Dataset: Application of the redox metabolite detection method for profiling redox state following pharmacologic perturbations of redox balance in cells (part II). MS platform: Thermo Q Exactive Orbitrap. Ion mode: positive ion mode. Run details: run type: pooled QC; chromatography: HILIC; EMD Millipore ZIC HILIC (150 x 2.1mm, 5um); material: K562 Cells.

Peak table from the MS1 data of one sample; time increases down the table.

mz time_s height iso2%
464.373 452 1.3e5 -
308.133 452 1.2e5 -
235.129 452 1.1e5 -
732.552 452 1.1e5 -
230.095 452 1.1e5 -
332.005 452 1.0e5 -
200.184 452 9.1e4 -
233.046 452 8.5e4 -
460.269 452 8.3e4 -
538.163 452 7.9e4 -
128.071 452 7.2e4 -
115.050 452 7.0e4 -
89.060 452 7.0e4 -
611.183 452 5.7e4 -
183.160 452 5.6e4 -
289.248 452 5.6e4 -
448.363 454 2.1e5 -
123.040 454 1.8e5 -
161.092 454 1.4e5 -
144.066 454 1.1e5 -
285.091 454 1.0e5 -
332.999 454 8.7e4 -
440.943 454 7.5e4 -
451.006 454 7.0e4 -
149.100 454 6.9e4 -
314.146 454 6.2e4 -
214.127 454 5.2e4 -
189.087 456 4.1e5 -
251.185 456 1.3e5 -
172.170 456 8.8e4 -
146.092 456 6.6e4 -
246.040 456 6.4e4 -
762.590 456 6.2e4 -
162.104 458 6.9e5 -
276.144 458 3.2e5 -
162.103 458 2.0e5 -
224.059 458 1.8e5 -
446.069 458 1.1e5 -
149.060 458 8.3e4 -
203.223 458 6.8e4 -
163.110 461 5.8e5 -
233.063 461 4.0e5 -
162.057 461 2.5e5 -
340.267 461 1.8e5 -
417.209 461 1.5e5 -
128.953 461 1.2e5 -
153.041 461 9.6e4 -
576.409 461 8.6e4 -
116.107 461 8.2e4 -
101.060 461 8.1e4 -
143.040 461 7.7e4 -
142.123 461 7.0e4 -
168.077 461 7.0e4 -
123.117 461 6.9e4 -
162.395 461 6.1e4 -
265.180 461 5.3e4 -
184.181 463 2.4e5 -
428.275 463 1.8e5 -
307.064 463 1.5e5 -
102.091 463 1.2e5 -
285.082 463 1.1e5 -
560.470 463 1.0e5 -
230.113 463 9.9e4 -
376.059 463 9.5e4 -
161.832 463 8.9e4 -
227.175 463 8.1e4 -
399.346 463 7.2e4 -
238.180 463 5.8e4 -
145.170 463 5.6e4 -
279.101 465 3.0e5 -
372.066 465 2.7e5 -
374.063 465 2.3e5 -
225.098 465 1.4e5 -
162.100 465 1.3e5 -
160.097 465 1.2e5 -
147.115 465 1.0e5 -
234.185 465 9.6e4 -
399.250 465 9.0e4 -
153.091 465 7.5e4 -
169.133 465 7.0e4 -
260.074 465 6.8e4 -
149.117 465 6.4e4 -
405.570 467 1.5e5 -
316.188 467 1.2e5 -
371.113 467 1.1e5 -
251.075 467 9.6e4 -
173.056 467 6.9e4 -
209.154 467 6.7e4 -
253.179 467 6.7e4 -
213.064 469 2.0e5 -
392.192 469 2.0e5 -
129.066 469 1.9e5 -
854.094 469 1.1e5 -
407.111 469 9.8e4 -
82.014 469 7.7e4 -
332.005 469 7.4e4 -
277.089 471 8.6e5 -
230.186 471 3.3e5 -
236.014 471 3.0e5 -
832.114 471 2.1e5 -
214.127 471 1.2e5 -
163.060 471 1.1e5 -
488.177 471 1.1e5 -
116.107 471 9.6e4 -
134.081 471 9.4e4 -
596.216 471 8.5e4 -
123.092 471 8.3e4 -
186.076 471 7.4e4 -
398.239 471 6.8e4 -
282.221 471 6.3e4 -
252.108 471 6.3e4 -
144.138 471 6.1e4 -
155.107 471 5.7e4 -
156.102 474 7.6e5 -
391.101 474 5.8e5 -
147.022 474 5.0e5 -
145.050 474 4.8e5 -
198.097 474 4.0e5 -
261.121 474 3.1e5 -
112.076 474 2.3e5 -
244.079 474 2.1e5 -
274.187 474 1.8e5 -
414.177 474 1.6e5 -
390.105 474 1.6e5 -
220.071 474 1.4e5 -
203.043 474 1.4e5 -
221.113 474 1.3e5 -
192.087 474 9.8e4 -
222.097 474 9.1e4 -
624.171 474 8.8e4 -
281.030 474 7.7e4 -
144.066 474 6.9e4 -
590.123 474 6.9e4 -
89.035 474 6.3e4 -
157.097 474 5.9e4 -
117.091 474 5.8e4 -
383.103 474 5.4e4 -
86.096 474 5.3e4 -
192.138 474 5.0e4 -
202.082 476 1.0e6 -
213.123 476 9.2e5 -
241.129 476 4.3e5 -
249.108 476 4.1e5 -
219.026 476 2.8e5 -
127.039 476 2.6e5 -
414.140 476 1.6e5 -
143.082 476 1.5e5 -
413.083 476 1.2e5 -
386.146 476 1.1e5 -
256.081 476 9.2e4 -
328.106 476 8.0e4 -
189.123 476 7.4e4 -
355.234 476 7.4e4 -
300.202 476 6.1e4 -
787.603 476 6.1e4 -
394.083 476 6.0e4 -
216.066 476 5.8e4 -
148.097 478 9.9e5 -
376.026 478 4.8e5 -
85.028 478 2.7e5 -
130.086 478 2.3e5 -
114.066 478 1.1e5 -
389.214 478 1.1e5 -
136.022 478 1.1e5 -
246.108 478 8.5e4 -
384.179 478 7.6e4 -
401.114 478 7.3e4 -
213.160 478 6.9e4 -
370.070 478 6.8e4 -
169.122 478 5.9e4 -
438.378 478 5.8e4 -
74.060 478 5.7e4 -
664.461 478 5.0e4 -
460.269 478 5.0e4 -
244.129 480 8.4e5 -
149.027 480 6.6e5 -
314.084 480 6.4e5 -
274.092 480 4.5e5 -
236.150 480 2.8e5 -
204.009 480 1.4e5 -
226.082 480 1.1e5 -
337.160 480 1.1e5 -
210.017 480 9.7e4 -
172.067 480 7.6e4 -
150.113 480 6.0e4 -
446.070 480 5.2e4 -
405.189 482 2.5e5 -
288.166 482 1.2e5 -
471.293 482 1.1e5 -
181.008 482 9.8e4 -
117.139 482 7.2e4 -
90.091 482 6.5e4 -
186.160 482 6.2e4 -
154.134 482 6.2e4 -
89.060 482 5.8e4 -
200.184 482 5.6e4 -
224.113 484 2.1e5 -
243.109 484 9.4e4 -
314.146 484 6.7e4 -
169.036 484 5.7e4 -
169.134 484 5.5e4 -
247.129 487 5.9e5 -
209.003 487 2.0e5 -
151.096 487 1.4e5 -
203.066 487 1.4e5 -
377.030 487 1.0e5 -
225.048 487 9.3e4 -
203.184 487 8.7e4 -
403.011 487 8.4e4 -
103.956 487 7.1e4 -
121.040 487 5.8e4 -
144.982 489 8.2e5 -
279.118 489 5.6e5 -
530.998 489 2.9e5 -
231.145 489 2.4e5 -
207.086 489 1.8e5 -
406.132 489 1.8e5 -
242.123 489 9.5e4 -
100.076 489 9.2e4 -
255.119 489 6.8e4 -
471.105 489 5.5e4 -
344.091 491 9.6e5 -
270.154 491 1.5e5 -
276.144 491 1.5e5 -
117.066 491 1.4e5 -
213.016 491 1.1e5 -
283.140 491 1.0e5 -
221.113 491 8.6e4 -
186.076 491 7.8e4 -
375.223 491 7.5e4 -
150.076 491 6.6e4 -
174.128 491 6.2e4 -
269.039 493 8.5e5 -
203.103 493 7.6e5 -
204.087 493 4.1e5 -
227.102 493 3.3e5 -
361.208 493 2.8e5 -
395.133 493 2.7e5 -
398.008 493 2.4e5 -
245.113 493 2.1e5 -
523.053 493 1.0e5 -
370.070 493 8.7e4 -
207.097 493 8.0e4 -
182.165 493 8.0e4 -
221.042 493 7.8e4 -
178.123 493 7.5e4 -
426.246 493 6.8e4 -
447.347 493 6.7e4 -
256.263 493 6.3e4 -
276.051 493 6.2e4 -
259.092 495 7.2e5 -
125.107 495 1.5e5 -
349.090 495 1.3e5 -
565.055 495 1.1e5 -
758.221 495 8.9e4 -
123.055 495 8.2e4 -
151.112 495 7.8e4 -
111.044 495 7.7e4 -
538.164 495 7.4e4 -
127.050 495 7.1e4 -
436.342 495 7.1e4 -
318.985 497 5.9e5 -
211.947 497 2.6e5 -
260.123 497 2.0e5 -
358.957 497 1.5e5 -
978.962 497 1.3e5 -
256.092 497 1.2e5 -
185.968 497 1.1e5 -
428.123 497 1.0e5 -
301.978 497 9.9e4 -
79.750 497 9.4e4 -
396.137 497 8.0e4 -
324.217 497 7.8e4 -
444.245 497 7.2e4 -
488.358 497 6.7e4 -
213.160 497 6.6e4 -
394.136 497 5.9e4 -
287.135 497 5.1e4 -
356.961 500 1.0e6 -
680.966 500 8.9e5 19
254.069 500 7.6e5 -
272.999 500 5.8e5 -
229.957 500 5.7e5 -
262.128 500 4.5e5 -
552.076 500 4.0e5 -
90.055 500 3.5e5 -
120.011 500 2.9e5 -
106.086 500 2.4e5 -
70.778 500 2.3e5 -
260.160 500 2.1e5 -
344.994 500 1.7e5 -
70.776 500 1.7e5 -
165.996 500 1.4e5 -
131.162 500 1.3e5 -
332.075 500 1.1e5 -
788.614 500 9.8e4 -
101.107 500 8.9e4 -
531.052 500 8.4e4 -
166.107 500 8.2e4 -
345.188 500 8.2e4 -
560.470 500 8.0e4 -
314.146 500 7.8e4 -
139.975 500 7.6e4 -
300.201 500 6.2e4 -
191.111 500 5.7e4 -
305.001 500 5.6e4 -
148.097 502 9.4e5 -
235.092 502 1.4e5 -
298.096 502 1.3e5 -
976.969 502 1.2e5 -
303.118 502 1.1e5 -
325.008 502 1.0e5 -
391.128 502 1.0e5 -
526.043 502 9.3e4 -
183.965 502 9.3e4 -
434.334 502 9.2e4 -
787.602 502 8.8e4 -
131.118 502 8.4e4 -
399.250 502 8.4e4 -
102.091 502 6.3e4 -
174.087 504 7.8e5 -
282.118 504 7.2e5 -
264.107 504 3.3e5 -
339.264 506 1.0e6 -
284.196 506 8.3e5 -
322.106 506 7.7e5 -
146.081 506 7.6e5 -
230.121 506 6.9e5 -
241.129 506 5.6e5 -
383.399 506 3.7e5 -
702.949 506 2.8e5 -
192.087 506 2.5e5 -
474.255 506 2.3e5 -
626.239 506 2.3e5 -
236.113 506 2.0e5 -
129.066 506 2.0e5 -
252.144 506 2.0e5 -
521.013 506 1.9e5 -
257.153 506 1.8e5 -
210.089 506 1.3e5 -
260.171 506 1.3e5 -
358.233 506 1.2e5 -
308.121 506 9.6e4 -
165.076 508 8.6e5 -
187.108 508 8.4e5 -
129.055 508 7.6e5 -
362.969 508 7.3e5 -
286.139 508 6.5e5 -
147.065 508 4.7e5 -
351.158 508 4.1e5 -
299.135 508 3.7e5 -
230.113 508 3.5e5 -
256.139 508 3.4e5 -
226.180 508 2.8e5 -
200.113 508 2.7e5 -
228.196 508 2.5e5 -
346.124 508 2.2e5 -
173.056 508 1.8e5 -
313.175 508 1.7e5 -
147.076 508 1.7e5 -
397.978 508 1.6e5 -
349.100 508 1.6e5 -
244.190 508 1.3e5 -
382.121 508 1.3e5 -
382.001 508 1.3e5 -
234.108 508 1.2e5 -
195.088 508 1.0e5 -
337.160 510 8.4e5 -
209.077 510 8.3e5 -
156.029 510 7.3e5 -
191.103 510 7.2e5 -
144.029 510 6.0e5 -
233.063 510 5.7e5 -
286.149 510 5.6e5 -
219.097 510 5.0e5 -
513.126 510 4.8e5 -
130.050 510 4.6e5 -
563.111 510 4.2e5 -
223.081 510 3.5e5 -
233.026 510 2.8e5 -
625.738 510 2.6e5 -
162.040 510 2.3e5 -
181.033 510 2.3e5 -
167.034 510 2.1e5 -
294.118 510 2.0e5 -
202.035 510 2.0e5 -
228.108 510 1.9e5 -
215.016 510 1.9e5 -
168.069 510 1.5e5 -
304.248 510 1.0e5 -
270.119 510 7.5e4 -
196.073 512 1.0e6 -
342.044 512 9.7e5 -
444.056 512 9.6e5 -
144.066 512 9.2e5 -
97.028 512 8.9e5 -
179.040 512 8.7e5 -
719.058 512 8.4e5 -
499.057 512 8.0e5 -
177.043 512 7.9e5 -
